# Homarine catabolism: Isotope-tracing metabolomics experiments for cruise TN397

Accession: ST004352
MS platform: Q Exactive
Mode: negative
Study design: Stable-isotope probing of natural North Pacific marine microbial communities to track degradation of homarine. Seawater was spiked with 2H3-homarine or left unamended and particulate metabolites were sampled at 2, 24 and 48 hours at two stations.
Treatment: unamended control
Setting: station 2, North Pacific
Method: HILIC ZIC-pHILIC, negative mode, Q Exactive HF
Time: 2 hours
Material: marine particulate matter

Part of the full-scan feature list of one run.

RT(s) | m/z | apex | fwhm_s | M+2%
1458 | 134.0350 | 7.7e5 | 70 | -
1458 | 96.0080 | 6.8e5 | 10 | -
1458 | 121.0397 | 6.6e5 | 22 | -
1463 | 106.0400 | 4.0e6 | 97 | -
1463 | 148.0508 | 9.1e5 | 89 | -
1464 | 136.0507 | 1.5e6 | 75 | -
1464 | 92.0243 | 1.4e6 | 84 | -
1465 | 109.0397 | 3.9e6 | 89 | -
1465 | 74.0236 | 1.2e6 | 56 | -
1465 | 107.0240 | 1.2e6 | 30 | -
1465 | 82.0287 | 1.1e6 | 35 | -
1465 | 75.0076 | 1.0e6 | 72 | -
1465 | 107.0352 | 9.0e5 | 7 | -
1465 | 137.0347 | 6.3e5 | 74 | -
1466 | 96.0080 | 6.7e5 | 7 | -
1466 | 124.0506 | 5.6e5 | 88 | -
1468 | 94.9795 | 9.1e5 | 18 | -
1468 | 132.9834 | 6.7e5 | 36 | -
1468 | 107.0357 | 6.8e5 | 5 | -
1469 | 98.0236 | 1.9e6 | 74 | -
1469 | 86.0236 | 1.4e6 | 30 | -
1469 | 111.0189 | 9.4e5 | 61 | -
1469 | 113.0346 | 8.6e5 | 22 | -
1470 | 96.0080 | 7.5e5 | 16 | -
1471 | 80.9640 | 1.5e6 | 73 | -
1476 | 99.0189 | 1.1e6 | 3 | -
1477 | 76.9869 | 1.8e6 | 13 | -
1479 | 122.0350 | 1.5e6 | 80 | -
1479 | 65.0133 | 1.5e6 | 29 | -
1479 | 73.0157 | 1.0e6 | 42 | -
1479 | 69.0082 | 6.8e5 | 69 | -
1480 | 91.0290 | 1.8e6 | 89 | -
1480 | 95.0240 | 1.3e6 | 32 | -
1480 | 107.0240 | 1.2e6 | 33 | -
1480 | 125.0347 | 9.9e5 | 40 | -
1480 | 108.0193 | 7.8e5 | 53 | -
1482 | 82.0287 | 1.1e6 | 24 | -
1482 | 96.9687 | 6.9e5 | 20 | -
1483 | 99.0189 | 1.0e6 | 10 | -
1483 | 97.0396 | 8.9e5 | 54 | -
1483 | 113.0346 | 7.7e5 | 14 | -
1484 | 74.0236 | 1.2e6 | 19 | -
1486 | 75.0076 | 9.8e5 | 16 | -
1487 | 76.9869 | 1.7e6 | 9 | -
1487 | 96.0080 | 7.8e5 | 14 | -
1488 | 99.0189 | 1.0e6 | 4 | -
1489 | 93.0083 | 6.1e5 | 16 | -
1490 | 65.0133 | 1.3e6 | 15 | -
1491 | 83.0239 | 5.7e6 | 84 | -
1491 | 95.0240 | 1.2e6 | 11 | -
1491 | 99.0189 | 1.0e6 | 12 | -
1491 | 72.9919 | 5.6e5 | 67 | -
1492 | 68.0130 | 3.7e6 | 75 | -
1492 | 86.0236 | 1.3e6 | 28 | -
1494 | 107.0355 | 7.6e5 | 5 | -
1497 | 65.0133 | 1.2e6 | 3 | -
1497 | 65.9974 | 7.3e5 | 76 | -
